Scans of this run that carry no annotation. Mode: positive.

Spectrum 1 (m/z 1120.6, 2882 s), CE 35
1103.5 100
1102.6 87
1007.4 83
1092.6 43
1021.5 19
878.6 18
1085.6 17
989.4 17
1101.7 16
1075.6 15
991.7 12
1074.5 12
892.6 11
765.4 11
990.5 11
906.6 11
1084.6 10
793.4 10
1091.8 9
860.4 9
890.5 8
974.7 8
1098.6 8
1094.1 7
1003.7 7
1045.1 7
551.2 7
775.5 7

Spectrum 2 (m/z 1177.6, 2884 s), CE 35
1159.7 100
1160.7 74
1149.6 54
1064.5 53
878.3 45
1158.9 32
1102.6 31
1132.6 23
991.6 18
1142.7 17
1078.7 17
779.5 16
1048.6 15
935.5 14
850.5 14
1046.5 13
973.5 13
860.0 12
1141.5 12
761.5 11
860.7 11
1131.7 11
1133.7 10
1114.4 9
950.7 9
1062.9 9
765.4 9
963.7 8

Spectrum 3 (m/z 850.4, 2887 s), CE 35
779.4 100
833.5 89
832.2 62
718.4 54
664.4 47
605.4 24
814.2 13
639.4 13
551.4 12
722.4 12
647.3 11
740.5 10
762.4 10
761.3 9
831.2 9
690.3 8
817.7 8
741.7 7
526.5 6
736.1 6
815.3 6
491.2 6
805.1 6
619.6 6
480.1 5
806.2 5
829.9 5
790.0 5

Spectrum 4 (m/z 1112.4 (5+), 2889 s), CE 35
1224.7 100
959.1 94
1053.3 90
1225.4 82
1196.5 73
1437.6 68
1201.5 67
1282.0 65
1343.6 58
1171.4 56
1438.5 50
1220.7 48
1253.5 47
953.4 40
932.6 39
1335.1 35
951.3 34
1195.8 33
1202.6 33
1045.7 33
758.4 30
1008.8 27
1258.5 27
1192.3 26
1252.9 25
1157.9 24
1251.0 24
1172.0 22

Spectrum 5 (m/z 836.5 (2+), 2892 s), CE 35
932.5 100
1045.6 93
627.4 62
740.6 62
758.4 43
1201.8 43
818.3 42
1046.6 39
827.9 36
819.1 36
933.6 32
714.4 32
601.4 29
658.2 26
741.6 23
1202.9 22
602.1 20
628.6 19
914.6 15
819.9 14
715.2 13
759.5 13
780.1 12
800.7 12
599.5 11
934.5 11
896.5 11
809.5 10

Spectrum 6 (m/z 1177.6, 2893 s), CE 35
1159.6 100
1160.6 69
1064.7 59
878.4 39
1149.6 31
1078.5 23
1102.7 20
1142.6 18
1158.8 16
991.6 16
1132.7 15
860.5 14
1048.7 13
1046.5 12
973.6 11
1133.6 10
935.6 9
779.4 9
1063.8 9
832.4 8
947.6 7
1161.5 7
1113.1 7
1141.4 7
850.4 7
1162.6 7
761.5 7
963.2 7

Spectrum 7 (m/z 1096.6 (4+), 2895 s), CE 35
1437.5 100
959.2 64
1079.2 49
1078.3 44
1045.6 42
932.5 42
1076.4 41
1201.9 37
1077.5 36
1259.1 34
1289.0 33
1438.5 33
1250.9 31
951.4 31
982.1 31
1113.2 29
1202.8 28
1036.3 28
1332.6 27
1035.6 26
758.5 25
1353.8 25
1031.3 25
1067.6 24
1508.7 24
1429.3 24
952.6 23
1066.0 23

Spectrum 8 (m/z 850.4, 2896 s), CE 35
779.4 100
833.4 68
832.4 41
664.6 35
718.5 35
605.4 27
551.3 14
740.7 11
639.5 10
647.3 10
831.5 10
690.4 9
813.6 8
762.4 8
636.4 8
814.6 7
534.1 7
722.5 7
736.2 7
817.8 6
526.2 6
646.4 6
717.9 6
815.6 6
806.0 5
480.3 5
765.3 5
761.4 4

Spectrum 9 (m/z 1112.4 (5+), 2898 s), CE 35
1225.1 100
1053.3 56
1171.5 54
1281.9 45
1196.5 45
1201.6 42
1438.1 39
1253.5 36
1343.6 35
958.7 33
1045.6 30
1220.8 29
932.5 27
951.3 26
959.4 25
1334.5 20
1335.4 19
1266.0 18
1202.5 18
953.5 18
1251.1 18
1289.2 18
1195.8 17
1332.0 17
1437.2 15
758.5 15
1439.1 15
1344.6 15

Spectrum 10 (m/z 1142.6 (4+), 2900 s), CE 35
1438.0 100
1251.1 49
1201.9 48
1437.3 41
1045.6 37
958.8 33
932.6 33
758.5 27
951.0 25
1127.2 25
1126.4 24
1110.8 22
1213.5 22
1337.7 22
1259.3 22
836.8 21
1115.9 21
1212.8 21
1438.9 20
951.9 20
1202.8 18
1326.0 18
845.5 18
1428.6 18
1429.4 18
1449.1 17
953.3 17
1169.4 16

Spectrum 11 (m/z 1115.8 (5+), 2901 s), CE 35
1103.3 100
1099.9 62
1099.1 59
1229.1 30
836.8 29
951.4 28
1045.5 28
1201.8 27
1257.0 27
932.6 26
1185.4 26
1175.4 24
1098.1 23
1343.6 22
845.4 20
1212.9 18
1285.6 18
1046.5 16
1093.3 16
1200.8 16
1202.8 15
1056.6 15
758.4 14
1195.7 14
1094.9 14
1225.3 14
1056.0 14
942.7 14

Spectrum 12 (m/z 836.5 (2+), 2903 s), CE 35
1045.6 100
932.5 85
627.4 63
818.2 60
740.5 55
758.5 42
1201.7 41
714.8 33
1046.7 31
601.3 30
933.5 26
819.2 24
741.7 23
828.0 22
896.6 18
721.8 18
817.3 16
526.4 16
914.5 16
599.5 16
780.4 16
658.5 15
639.5 14
821.8 14
1202.8 14
657.9 13
809.8 13
815.0 13

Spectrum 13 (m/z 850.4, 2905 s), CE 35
779.5 100
833.5 78
718.4 51
664.5 46
832.6 35
831.7 34
605.4 29
551.3 17
816.2 15
639.5 14
762.3 12
740.5 11
722.5 10
647.4 10
723.6 10
765.3 9
646.3 9
813.9 9
491.3 9
690.4 8
803.8 7
663.8 7
818.2 6
534.3 6
761.3 6
778.8 6
640.5 6
735.7 5

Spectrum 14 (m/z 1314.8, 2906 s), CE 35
1296.8 100
1254.8 50
1297.8 42
1284.7 40
1270.9 36
1278.8 29
939.5 27
1053.6 22
1279.9 21
1140.6 17
1296.0 15
1158.9 15
921.6 15
826.7 14
808.5 13
1236.6 13
758.6 12
1270.3 10
1266.7 9
1254.1 9
557.4 9
539.4 9
1045.7 8
1285.5 8
1293.2 8
1122.8 7
1157.8 7
845.5 6

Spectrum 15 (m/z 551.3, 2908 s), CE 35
534.2 100
533.2 46
523.3 25
252.1 22
516.2 15
506.3 12
437.1 11
438.1 9
532.5 9
347.2 8
363.1 6
515.2 5
531.0 5
365.2 4
324.3 4
466.2 4
505.2 4
249.1 4
419.2 3
306.1 3
480.3 3
409.2 3
507.3 3

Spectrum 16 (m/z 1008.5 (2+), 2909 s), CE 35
951.3 100
932.6 55
836.6 48
1201.7 47
1045.6 46
971.6 36
1084.6 26
1314.9 24
758.5 24
845.5 21
990.9 20
837.2 19
991.8 19
933.6 15
989.7 14
1202.8 13
780.1 11
1171.7 10
972.6 10
894.0 10
1046.8 10
658.0 9
827.5 9
1427.8 8
714.6 8
1240.7 7
1085.6 7
914.6 7

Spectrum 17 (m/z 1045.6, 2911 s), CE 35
1027.6 100
1028.6 28
1001.6 25
1015.6 22
758.4 19
1009.5 10
997.7 9
931.6 7
741.6 6
1026.4 6
521.3 5
1010.6 5
983.7 5
698.5 5
828.5 4
590.5 4
1030.0 4
845.7 4
998.8 4
723.9 4
914.7 4
854.6 3
1018.8 3
1015.0 3
503.2 3

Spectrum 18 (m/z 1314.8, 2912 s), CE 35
1296.8 100
1270.8 46
1297.9 34
1284.9 33
1254.8 31
939.7 18
1278.8 15
1279.7 14
1140.5 12
808.6 11
1053.7 10
1158.8 10
539.4 10
1284.1 10
826.6 10
1237.8 10
1295.7 8
1266.9 8
921.7 8
557.2 8
1201.9 7
1218.7 7
1236.9 6
845.7 6
1122.6 6
1219.7 5
1253.8 5
758.6 5

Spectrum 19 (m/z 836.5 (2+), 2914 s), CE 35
1045.7 100
932.5 96
627.5 64
817.7 58
818.6 48
1201.7 46
714.7 45
758.4 44
740.6 42
1046.7 39
601.5 35
827.7 35
933.6 28
800.0 27
819.3 25
741.7 20
1202.7 19
722.5 17
790.0 16
809.6 15
657.8 14
808.4 14
896.6 13
821.6 13
358.0 13
526.4 12
721.6 12
914.5 12

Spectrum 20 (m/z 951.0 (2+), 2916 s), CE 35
836.8 100
932.6 68
1045.6 53
933.8 44
856.6 40
1201.8 34
845.5 29
1202.7 21
1046.6 20
758.4 17
837.7 16
1314.8 14
857.5 14
601.6 11
1056.6 11
846.6 10
969.7 9
915.5 9
1315.8 8
343.2 8
658.0 7
828.0 7
929.3 7
780.2 7
759.4 6
828.6 6
1125.8 6
714.6 6

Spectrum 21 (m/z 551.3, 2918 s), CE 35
534.3 100
533.2 62
523.2 26
252.1 24
506.3 16
438.3 13
516.2 13
437.1 10
347.3 8
363.1 6
515.2 6
324.2 5
381.3 5
507.3 4
532.1 4
365.2 4
466.2 3
409.4 3
249.2 3

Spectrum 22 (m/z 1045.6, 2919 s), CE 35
1027.6 100
1028.7 39
1015.6 39
1001.6 37
758.6 17
1026.8 16
741.5 12
1009.7 11
1010.6 10
997.5 7
827.4 7
521.2 6
983.7 6
845.6 6
1016.6 5
980.7 5
985.7 5
472.3 4
931.3 4
698.5 4
930.5 4
749.5 4
932.5 4
1033.3 4
914.7 4
1011.5 4
503.3 4
999.9 4

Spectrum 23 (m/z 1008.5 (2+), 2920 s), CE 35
951.3 100
836.8 87
1201.8 59
1045.6 59
932.5 54
971.5 47
758.5 26
845.6 26
991.8 25
780.1 22
1084.6 22
991.0 21
1314.8 20
1046.7 19
990.3 18
894.2 15
1202.9 14
1171.7 14
933.6 13
942.3 13
1240.6 12
1427.9 11
989.4 10
972.6 10
943.1 9
601.4 9
976.4 8
1315.9 7

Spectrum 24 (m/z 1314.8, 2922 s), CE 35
1296.9 100
1254.9 69
1297.9 54
1284.9 43
1270.7 43
1279.6 30
1140.5 25
939.6 24
1296.1 22
1053.6 20
1158.8 16
1236.6 14
921.8 14
1158.0 13
1122.8 12
758.4 11
826.6 11
557.3 10
1266.8 9
1218.6 9
725.6 9
808.5 8
652.5 8
1277.1 8
845.4 8
1261.8 8
1201.6 8
1260.0 7

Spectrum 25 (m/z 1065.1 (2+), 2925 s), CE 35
951.5 100
836.8 88
1046.8 65
1045.6 58
1201.8 58
932.5 45
1047.7 27
1314.8 22
845.6 21
1202.8 20
780.2 18
1198.7 17
1197.6 17
758.5 17
942.5 16
1315.9 15
933.5 15
1284.8 14
1048.6 13
1084.6 12
1020.8 12
1028.7 10
1353.9 10
1158.8 10
1032.1 10
1355.1 10
1037.1 9
759.6 9

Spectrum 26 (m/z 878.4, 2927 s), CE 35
860.6 100
861.5 95
765.3 66
850.5 64
859.7 18
761.4 17
843.5 17
833.5 17
779.4 15
551.3 12
664.4 12
763.6 11
849.7 8
747.4 7
579.4 7
666.3 7
842.5 7
650.4 7
749.5 7
741.4 6
692.6 6
480.3 6
748.6 6
651.4 5
832.6 5
834.6 5
536.4 5
762.5 5

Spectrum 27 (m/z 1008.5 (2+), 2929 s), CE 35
836.9 100
951.8 67
932.5 56
1201.7 54
1045.6 54
951.0 48
971.5 45
1084.5 31
845.5 29
1202.7 29
991.7 28
758.5 27
990.8 25
933.5 25
972.6 24
1314.8 24
1046.6 23
1171.7 14
943.1 13
601.6 13
846.6 12
1240.6 11
942.3 11
779.9 11
1315.8 10
780.6 9
1085.6 9
1428.1 8

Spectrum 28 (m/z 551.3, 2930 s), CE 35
534.2 100
533.2 61
523.3 28
252.1 22
506.5 15
438.2 14
516.4 12
437.2 8
347.2 8
515.2 8
363.2 6
532.3 5
365.2 5
505.7 4
324.1 4
249.0 4
306.2 4
531.0 4
381.3 3
457.0 3

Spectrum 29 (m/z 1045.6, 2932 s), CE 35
1027.6 100
1028.6 45
1001.7 38
1015.7 33
758.5 24
1026.8 18
1009.7 12
741.3 11
1030.0 9
997.6 9
983.6 9
845.5 9
827.4 8
998.7 7
1010.6 7
1008.9 7
521.3 6
634.3 6
965.3 6
566.2 6
992.8 5
930.8 5
836.2 5
590.3 5
584.5 5
932.5 5
828.6 4
652.1 4

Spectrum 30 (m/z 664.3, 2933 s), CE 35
647.3 100
646.4 77
636.4 39
551.2 28
645.7 24
619.4 18
629.4 14
618.4 9
628.7 8
627.7 7
533.3 6
535.3 6
534.2 6
550.3 6
252.1 6
437.3 5
365.3 5
604.9 5
347.3 5
643.8 5
478.5 5
477.8 4
516.3 4
324.3 4
603.5 3
579.2 3
438.2 3
433.3 3

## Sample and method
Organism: Homo sapiens
Acquired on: Thermo LTQ XL
Fraction: gel slice 5
Material: sweat
Treatment: exercise on treadmill
Method: gel loaded with 175ug_Peptide
Sample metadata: chromatography: Reversed phase; Easy-Spray PepMap 50µm x 150µm, 100Å, 2µm
Dataset: The in-gel proteomic characterization of exercise-induced sweat - (part III)
